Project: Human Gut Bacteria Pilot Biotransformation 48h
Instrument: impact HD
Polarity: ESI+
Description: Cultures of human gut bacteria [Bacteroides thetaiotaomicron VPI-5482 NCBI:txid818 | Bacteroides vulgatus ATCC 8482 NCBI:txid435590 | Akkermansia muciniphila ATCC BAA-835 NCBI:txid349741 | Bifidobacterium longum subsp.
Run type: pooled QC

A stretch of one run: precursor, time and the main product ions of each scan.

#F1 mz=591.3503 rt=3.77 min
LARGE, 30-100% at m/z 278.1913.
MEDIUM, 10-30% at m/z 279.1947 233.1336.
SMALL, 0-10% at m/z 234.1370 117.0704 105.0707.

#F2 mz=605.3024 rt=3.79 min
LARGE, 30-100% at m/z 278.1916.
MEDIUM, 10-30% at m/z 279.1956 233.1329.
SMALL, 0-10% at m/z 117.0682.

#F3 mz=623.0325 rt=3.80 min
LARGE, 30-100% at m/z 623.0317 558.0179 540.0063 477.9891.
MEDIUM, 10-30% at m/z 541.0074 475.9941 455.9872 415.9729 413.9778 393.9714 279.1956.
SMALL, 0-10% at m/z 457.9842 353.9585 351.9597 331.9539 289.9452 287.9491 278.1926.

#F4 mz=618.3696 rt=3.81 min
LARGE, 30-100% at m/z 540.0061 278.1917.
MEDIUM, 10-30% at m/z 558.0172 477.9904 475.9933 455.9886 393.9705 279.1957 233.1339.
SMALL, 0-10% at m/z 541.0107 457.9843 415.9746 413.9775 353.9539 351.9612 331.9555 289.9435 117.0714.

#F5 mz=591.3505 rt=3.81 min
LARGE, 30-100% at m/z 278.1915.
MEDIUM, 10-30% at m/z 279.1941 233.1340.
SMALL, 0-10% at m/z 234.1352 117.0706.

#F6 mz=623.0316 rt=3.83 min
LARGE, 30-100% at m/z 623.0322 558.0177 540.0061 477.9891.
MEDIUM, 10-30% at m/z 541.0075 475.9928 455.9875 415.9722 413.9776 393.9714.
SMALL, 0-10% at m/z 457.9823 353.9566 351.9604 331.9538 289.9437 279.1952.

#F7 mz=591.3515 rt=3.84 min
LARGE, 30-100% at m/z 278.1912.
MEDIUM, 10-30% at m/z 279.1946 233.1334.
SMALL, 0-10% at m/z 191.0851 117.0702.

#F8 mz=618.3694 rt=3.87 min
LARGE, 30-100% at m/z 558.0155 540.0055 477.9886 278.1917.
MEDIUM, 10-30% at m/z 475.9937 455.9873 413.9765 393.9713 279.1940.
SMALL, 0-10% at m/z 541.0096 415.9720 373.9647 351.9589 331.9557 289.9461 287.9494 234.1375 233.1347.

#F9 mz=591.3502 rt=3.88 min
LARGE, 30-100% at m/z 278.1911.
MEDIUM, 10-30% at m/z 279.1956 233.1342.
SMALL, 0-10% at m/z 280.1978 234.1373.

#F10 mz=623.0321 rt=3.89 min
LARGE, 30-100% at m/z 623.0323 558.0157 540.0060 477.9898.
MEDIUM, 10-30% at m/z 475.9929 455.9882 415.9734 413.9767 393.9718 331.9551.
SMALL, 0-10% at m/z 559.0195 541.0085 457.9853 353.9579 351.9611 289.9431.

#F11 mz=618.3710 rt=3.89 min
LARGE, 30-100% at m/z 558.0160 540.0062 477.9889 278.1913.
MEDIUM, 10-30% at m/z 541.0098 475.9935 455.9878 415.9713 413.9775 393.9704 279.1954.
SMALL, 0-10% at m/z 457.9857 353.9521 351.9605 331.9550 329.9601 289.9434 233.1343.

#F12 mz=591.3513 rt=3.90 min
LARGE, 30-100% at m/z 278.1913.
MEDIUM, 10-30% at m/z 279.1944 233.1343.
SMALL, 0-10% at m/z 280.1975 234.1337 117.0703 107.9669.

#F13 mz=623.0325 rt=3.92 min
LARGE, 30-100% at m/z 623.0318 558.0171 540.0055 477.9898.
MEDIUM, 10-30% at m/z 475.9948 455.9882 415.9725 413.9781 393.9720 331.9540.
SMALL, 0-10% at m/z 541.0095 457.9867 353.9573 351.9604 333.9503 291.9397 289.9433.

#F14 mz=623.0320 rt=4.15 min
LARGE, 30-100% at m/z 322.1060.
MEDIUM, 10-30% at m/z 323.1092.
SMALL, 0-10% at m/z 623.0327 558.0166 540.0071 477.9895 324.1120.

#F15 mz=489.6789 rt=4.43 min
LARGE, 30-100% at m/z 342.1191.
MEDIUM, 10-30% at m/z 489.6791 343.1219 333.1148 328.1029.
SMALL, 0-10% at m/z 388.1088 336.1212 334.1164 329.1038 319.1003 314.0881 268.0974.

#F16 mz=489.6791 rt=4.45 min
LARGE, 30-100% at m/z 342.1194.
MEDIUM, 10-30% at m/z 489.6808 343.1207 333.1147 328.1028 314.0892.
SMALL, 0-10% at m/z 433.0906 388.1070 354.1299 337.1236 336.1229 334.1178 329.1061 319.1051 268.0999.

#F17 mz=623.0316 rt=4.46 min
LARGE, 30-100% at m/z 623.0319 558.0179 540.0062 477.9900.
MEDIUM, 10-30% at m/z 475.9940 455.9888 415.9731 413.9787 393.9707 336.1209.
SMALL, 0-10% at m/z 541.0090 457.9838 353.9554 351.9612 331.9544 289.9443.

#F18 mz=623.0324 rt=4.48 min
LARGE, 30-100% at m/z 623.0323 558.0181 540.0068 477.9891.
MEDIUM, 10-30% at m/z 541.0070 475.9937 455.9892 415.9735 413.9773 393.9702.
SMALL, 0-10% at m/z 478.9884 457.9868 353.9574 351.9610 336.1216 331.9538 289.9429.

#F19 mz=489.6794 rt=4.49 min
LARGE, 30-100% at m/z 342.1188.
MEDIUM, 10-30% at m/z 489.6805 343.1217 336.1230 333.1155 328.1053 314.0866.
SMALL, 0-10% at m/z 433.0942 430.1184 378.0878 340.1551 339.1582 337.1213 334.1113 333.3356 319.0970 268.0956 107.9688.

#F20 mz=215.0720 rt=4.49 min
LARGE, 30-100% at m/z 213.1199 212.1075 184.1147 162.0918 150.9709 132.9610.
MEDIUM, 10-30% at m/z 190.0877 131.9723.

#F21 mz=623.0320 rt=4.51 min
LARGE, 30-100% at m/z 623.0321 558.0176 540.0066 477.9905.
MEDIUM, 10-30% at m/z 475.9937 455.9875 415.9741 393.9706 336.1222 331.9553.
SMALL, 0-10% at m/z 541.0111 457.9845 413.9775 353.9565 351.9602 289.9440.

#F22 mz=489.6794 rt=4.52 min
LARGE, 30-100% at m/z 342.1196.
MEDIUM, 10-30% at m/z 489.6782 343.1217 336.1216 333.1174 328.1057.
SMALL, 0-10% at m/z 433.0971 388.1093 344.1137 337.1236 333.3528 329.1065 319.1006 314.0916 269.1012 268.0970 107.9671.

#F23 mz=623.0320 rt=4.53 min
LARGE, 30-100% at m/z 623.0325 558.0168 540.0062 477.9908.
MEDIUM, 10-30% at m/z 475.9939 455.9881 415.9723 413.9760 393.9709.
SMALL, 0-10% at m/z 541.0090 457.9835 353.9545 351.9610 336.1224 331.9546 289.9459.

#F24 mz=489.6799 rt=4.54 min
LARGE, 30-100% at m/z 342.1190.
MEDIUM, 10-30% at m/z 489.6807 343.1221 333.1158 328.1027.
SMALL, 0-10% at m/z 433.0963 415.0769 388.1073 344.1161 337.1267 336.1206 334.1113 319.0976 314.0879 269.1080 268.0997.

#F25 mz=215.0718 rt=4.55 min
LARGE, 30-100% at m/z 212.1083 184.1097 150.9690 140.1444 132.9590 82.9821.

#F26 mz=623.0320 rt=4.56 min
LARGE, 30-100% at m/z 623.0321 558.0161 540.0071 477.9903.
MEDIUM, 10-30% at m/z 475.9949 455.9872 415.9725 413.9788 393.9708 336.1215.
SMALL, 0-10% at m/z 541.0094 457.9840 353.9547 351.9598 331.9543 291.9399 289.9444.

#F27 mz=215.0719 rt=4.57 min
LARGE, 30-100% at m/z 212.1082 184.1142 162.0952 150.9679 140.1411 112.0298.

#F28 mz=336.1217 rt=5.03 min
LARGE, 30-100% at m/z 336.1212.
MEDIUM, 10-30% at m/z 107.9680.

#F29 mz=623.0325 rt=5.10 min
LARGE, 30-100% at m/z 623.0323 558.0165 540.0060 477.9900.
MEDIUM, 10-30% at m/z 475.9946 455.9876 415.9732 413.9793 393.9710 331.9544.
SMALL, 0-10% at m/z 559.0179 541.0089 478.9883 457.9846 353.9586 351.9604 290.9284 287.9479.

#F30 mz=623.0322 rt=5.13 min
LARGE, 30-100% at m/z 623.0320 558.0161 540.0065 477.9905.
MEDIUM, 10-30% at m/z 541.0106 475.9933 455.9879 415.9720 413.9780 393.9720 331.9545.
SMALL, 0-10% at m/z 559.0187 478.9864 457.9828 353.9549 351.9618 289.9455.

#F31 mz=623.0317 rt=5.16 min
LARGE, 30-100% at m/z 623.0321 558.0169 540.0061 477.9887.
MEDIUM, 10-30% at m/z 541.0102 475.9939 455.9871 415.9720 413.9776 393.9715 331.9541.
SMALL, 0-10% at m/z 457.9807 395.9644 353.9575 351.9605 333.9511 291.9432 289.9444.

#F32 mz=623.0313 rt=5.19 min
LARGE, 30-100% at m/z 623.0314 558.0174 540.0057 477.9888.
MEDIUM, 10-30% at m/z 475.9948 455.9874 415.9734 413.9753 393.9724.
SMALL, 0-10% at m/z 541.0088 457.9839 353.9557 351.9604 333.9508 331.9554 289.9436.

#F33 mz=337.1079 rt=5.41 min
LARGE, 30-100% at m/z 277.1412 107.9677.
MEDIUM, 10-30% at m/z 308.0840.

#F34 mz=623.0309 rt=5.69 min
LARGE, 30-100% at m/z 623.0309 558.0170 540.0056 477.9904.
MEDIUM, 10-30% at m/z 541.0096 475.9940 455.9880 415.9726 413.9779 393.9707 331.9538.
SMALL, 0-10% at m/z 457.9854 395.9690 351.9621 333.9482 291.9388 290.9257 289.9441.

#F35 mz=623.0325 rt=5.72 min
LARGE, 30-100% at m/z 623.0314 558.0161 540.0066 477.9886.
MEDIUM, 10-30% at m/z 475.9919 455.9870 415.9726 413.9786 393.9716.
SMALL, 0-10% at m/z 541.0079 478.9899 457.9869 373.9639 353.9567 351.9618 331.9540 291.9386 289.9445.

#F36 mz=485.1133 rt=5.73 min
LARGE, 30-100% at m/z 485.1126.
SMALL, 0-10% at m/z 301.0589.

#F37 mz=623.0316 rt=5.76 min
LARGE, 30-100% at m/z 623.0316 558.0165 540.0057 477.9904.
MEDIUM, 10-30% at m/z 541.0087 475.9936 455.9868 415.9723 413.9760 393.9713.
SMALL, 0-10% at m/z 559.0206 457.9843 351.9618 331.9537 291.9401 289.9430.

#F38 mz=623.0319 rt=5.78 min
LARGE, 30-100% at m/z 623.0325 558.0169 540.0066 477.9899.
MEDIUM, 10-30% at m/z 475.9938 455.9878 415.9725 413.9781 393.9711 331.9556.
SMALL, 0-10% at m/z 541.0087 478.9908 457.9845 391.9774 353.9551 351.9602 289.9445.

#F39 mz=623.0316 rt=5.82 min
LARGE, 30-100% at m/z 623.0330 558.0162 540.0062 477.9894.
MEDIUM, 10-30% at m/z 475.9942 455.9883 415.9733 413.9802 393.9715.
SMALL, 0-10% at m/z 541.0085 457.9854 351.9602 331.9536 291.9391 289.9447 287.9497 269.9374.

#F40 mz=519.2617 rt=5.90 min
LARGE, 30-100% at m/z 519.2646.
MEDIUM, 10-30% at m/z 107.9684.
SMALL, 0-10% at m/z 115.1372.

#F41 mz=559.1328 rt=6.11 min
LARGE, 30-100% at m/z 559.1330.
MEDIUM, 10-30% at m/z 107.9652.
SMALL, 0-10% at m/z 519.2623 358.0694 285.0168 225.0401 184.8869 176.0677.

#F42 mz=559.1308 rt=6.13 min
LARGE, 30-100% at m/z 559.1304.
SMALL, 0-10% at m/z 519.2662 357.0735 355.0783 303.0596 301.0629 299.0767 287.0155 285.0149 225.0571 176.0648 165.9272 107.9686.

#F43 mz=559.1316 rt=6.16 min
LARGE, 30-100% at m/z 559.1318.
SMALL, 0-10% at m/z 371.1011 358.0801 357.0678 356.0705 355.0709 301.0611 300.0641 299.0671 287.0060 285.0172 227.0417 226.0461 225.0594 224.0641 223.0630 184.8904 107.9664.

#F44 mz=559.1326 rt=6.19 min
LARGE, 30-100% at m/z 559.1313.
SMALL, 0-10% at m/z 519.2638 358.0627 357.0671 356.0649 301.2122 301.0649 299.0600 287.0050 286.0180 285.0096 283.0377 226.0498 225.0614 225.0433 223.0621 123.0421 107.9668.

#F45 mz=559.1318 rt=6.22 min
LARGE, 30-100% at m/z 559.1313.
MEDIUM, 10-30% at m/z 519.2667.
SMALL, 0-10% at m/z 357.0728 327.1466 301.0592 223.0634 184.8878 135.0028.

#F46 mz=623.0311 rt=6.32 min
LARGE, 30-100% at m/z 623.0317 558.0156 540.0057 477.9899.
MEDIUM, 10-30% at m/z 475.9948 455.9883 393.9714 331.9562.
SMALL, 0-10% at m/z 559.0214 541.0123 457.9828 415.9750 413.9778 351.9599 289.9423 287.9463 125.9914.

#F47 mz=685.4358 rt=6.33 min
LARGE, 30-100% at m/z 685.4344.
MEDIUM, 10-30% at m/z 622.0247.
SMALL, 0-10% at m/z 355.0785 176.0706 80.9487.

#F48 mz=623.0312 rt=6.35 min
LARGE, 30-100% at m/z 623.0314 558.0157 540.0065 477.9897.
MEDIUM, 10-30% at m/z 541.0078 475.9950 455.9869 415.9723 413.9772 393.9718.
SMALL, 0-10% at m/z 559.0211 457.9855 353.9572 351.9601 331.9532 291.9385 289.9445.

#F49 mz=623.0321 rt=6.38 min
LARGE, 30-100% at m/z 623.0320 540.0065 477.9897.
MEDIUM, 10-30% at m/z 558.0162 541.0071 475.9942 455.9885 415.9734 413.9773 393.9699 331.9553.
SMALL, 0-10% at m/z 559.0190 457.9839 353.9556 351.9586 333.9500 291.9395 289.9432.

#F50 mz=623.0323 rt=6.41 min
LARGE, 30-100% at m/z 623.0323 558.0176 540.0063 477.9902.
MEDIUM, 10-30% at m/z 541.0060 475.9937 455.9886 415.9731 413.9789 393.9714.
SMALL, 0-10% at m/z 559.0197 457.9883 395.9681 373.9630 353.9564 351.9607 331.9564 289.9414.

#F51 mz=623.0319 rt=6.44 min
LARGE, 30-100% at m/z 623.0325 558.0158 540.0063 477.9908.
MEDIUM, 10-30% at m/z 541.0079 475.9948 455.9883 415.9723 413.9768 393.9722 331.9544.
SMALL, 0-10% at m/z 478.9887 457.9820 395.9643 353.9576 351.9619 333.9494 289.9445.

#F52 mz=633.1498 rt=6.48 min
LARGE, 30-100% at m/z 633.1486.
SMALL, 0-10% at m/z 358.0645 357.0661 355.0830 301.0616 300.0695 229.0425 224.0630 176.0642 107.9681.

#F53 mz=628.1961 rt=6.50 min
LARGE, 30-100% at m/z 356.0723 355.0709 299.0642 223.0664.
MEDIUM, 10-30% at m/z 371.1005 359.0291 357.0704 300.0629 297.0837 285.0090 281.0519 225.0461 224.0659 184.8871 167.0562 73.0470.
SMALL, 0-10% at m/z 625.0441 372.1013.

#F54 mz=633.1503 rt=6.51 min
LARGE, 30-100% at m/z 633.1508.
SMALL, 0-10% at m/z 373.0944 372.1014 361.0289 358.0679 357.0659 356.0765 355.0683 301.0591 300.0612 299.0606 287.0078 286.0105 285.0124 226.0403 225.0624 224.0648 223.0640.

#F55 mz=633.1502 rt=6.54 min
LARGE, 30-100% at m/z 633.1513.
MEDIUM, 10-30% at m/z 357.0677.
SMALL, 0-10% at m/z 373.1063 361.0327 358.0731 356.0726 355.0693 301.0594 300.0630 299.0667 287.0073 285.0113 226.0465 225.0621 224.0645 223.0658 184.8912 73.0488.

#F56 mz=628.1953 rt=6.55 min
LARGE, 30-100% at m/z 356.0724 355.0706 299.0625 285.0110 225.0447 223.0655.
MEDIUM, 10-30% at m/z 625.0402 373.0862 371.1039 360.0331 359.0302 357.0656 301.0619 300.0629 287.0068 281.0541 224.0627.
SMALL, 0-10% at m/z 286.0074.

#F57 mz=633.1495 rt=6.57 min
LARGE, 30-100% at m/z 633.1493.
MEDIUM, 10-30% at m/z 357.0724.
SMALL, 0-10% at m/z 373.1002 359.0656 355.0742 336.1205 301.0584 299.0660 287.0030 285.0114 261.9839 227.0353 225.0502 224.0643 223.0655 196.9938 137.0556 107.9679.

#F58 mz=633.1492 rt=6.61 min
LARGE, 30-100% at m/z 633.1509.
SMALL, 0-10% at m/z 631.4328 631.3889 357.0722 356.0767 355.0664 301.0603 300.0651 287.0085 227.0372 225.0645 224.0642 223.0645 179.1059 176.0688 132.1032 107.9687.

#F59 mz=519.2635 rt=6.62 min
LARGE, 30-100% at m/z 519.2617.
SMALL, 0-10% at m/z 517.4312 237.1144 197.0793 176.0644 149.0259 107.9687 97.0711.

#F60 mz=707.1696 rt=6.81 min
LARGE, 30-100% at m/z 707.1658.
MEDIUM, 10-30% at m/z 361.0261 357.0740 355.0655 299.0619 284.8127 107.9692.
SMALL, 0-10% at m/z 663.4523 551.3403 431.0815 360.0254 356.0765 301.0619 300.0638 269.8681 265.1407 223.0645 184.8919.

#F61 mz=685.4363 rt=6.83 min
LARGE, 30-100% at m/z 685.4370.
SMALL, 0-10% at m/z 683.4313 622.0421 519.2665 429.0887 365.1331 361.0249 359.0277 355.0701 310.3131 299.0644 286.0126 285.8210 184.8902 107.9657.

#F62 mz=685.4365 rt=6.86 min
LARGE, 30-100% at m/z 685.4355.
SMALL, 0-10% at m/z 429.0873 421.1379 373.1003 371.1050 361.0269 360.0281 359.0305 357.0648 356.0650 355.0692 299.0619 285.0117 284.8210 281.0499 223.0663 184.8898 107.9703.

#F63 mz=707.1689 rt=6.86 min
LARGE, 30-100% at m/z 707.1694.
MEDIUM, 10-30% at m/z 357.0675.
SMALL, 0-10% at m/z 373.0865 372.1065 371.1014 361.0307 360.0303 359.0320 356.0637 355.0707 301.0660 300.0640 299.0648 285.0081 269.8706 225.0608 225.0430 223.0660.

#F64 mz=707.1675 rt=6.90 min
LARGE, 30-100% at m/z 707.1705.
MEDIUM, 10-30% at m/z 357.0653 223.0650.
SMALL, 0-10% at m/z 447.1169 446.7180 431.0852 375.0956 361.0245 359.0289 358.0701 356.0731 355.0650 300.0648 285.0104 284.8162 239.0964 225.0450 184.8879.

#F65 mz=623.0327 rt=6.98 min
LARGE, 30-100% at m/z 623.0322 558.0160 540.0058 477.9900.
MEDIUM, 10-30% at m/z 475.9937 455.9877 415.9739 413.9765 393.9723 331.9548.
SMALL, 0-10% at m/z 541.0099 457.9807 391.9754 373.9648 353.9545 351.9596 289.9437 287.9485.

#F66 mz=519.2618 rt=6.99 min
LARGE, 30-100% at m/z 519.2607.
SMALL, 0-10% at m/z 517.4615 517.3744 517.3344 346.7961 284.8179 123.0406 107.9669.

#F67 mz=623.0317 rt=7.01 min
LARGE, 30-100% at m/z 623.0320 558.0175 540.0065 477.9915.
MEDIUM, 10-30% at m/z 541.0115 475.9945 455.9883 415.9751 413.9752 393.9716.
SMALL, 0-10% at m/z 457.9835 351.9586 331.9548 291.9388 290.9261 289.9442 287.9481 269.9337.

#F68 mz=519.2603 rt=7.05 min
LARGE, 30-100% at m/z 519.2615.
SMALL, 0-10% at m/z 517.4482 517.3753 295.1591 204.9227 196.9918 184.8916 107.9655.

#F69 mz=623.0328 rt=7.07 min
LARGE, 30-100% at m/z 623.0327 558.0160 540.0072 477.9883.
MEDIUM, 10-30% at m/z 475.9939 455.9890 415.9717 413.9769 393.9692 331.9539.
SMALL, 0-10% at m/z 541.0085 457.9820 353.9579 351.9597 329.9582 291.9441 289.9447.

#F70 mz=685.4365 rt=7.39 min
LARGE, 30-100% at m/z 685.4359.
SMALL, 0-10% at m/z 107.9683.

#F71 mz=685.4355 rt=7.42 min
LARGE, 30-100% at m/z 685.4357.

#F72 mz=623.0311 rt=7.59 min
LARGE, 30-100% at m/z 623.0338 540.0060 477.9915.
MEDIUM, 10-30% at m/z 558.0190 541.0084 475.9936 455.9897 415.9707 413.9791 393.9682.
SMALL, 0-10% at m/z 457.9835 394.9747 391.9754 351.9638 331.9564 291.9400 289.9475 107.9693.

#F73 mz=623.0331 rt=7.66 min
LARGE, 30-100% at m/z 623.0309 558.0204 540.0048 477.9894.
MEDIUM, 10-30% at m/z 475.9937 455.9850 393.9722 331.9551.
SMALL, 0-10% at m/z 541.0128 478.9737 457.9852 415.9765 413.9786 353.9569 329.9580 287.9468 196.9924 184.8918.

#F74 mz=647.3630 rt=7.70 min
LARGE, 30-100% at m/z 647.3646.
SMALL, 0-10% at m/z 645.5042 609.4241 608.4269 587.5593 559.5085 295.1497 285.1284 237.1106 184.8889 179.0674 176.0694 175.0385 132.9881 107.9667.
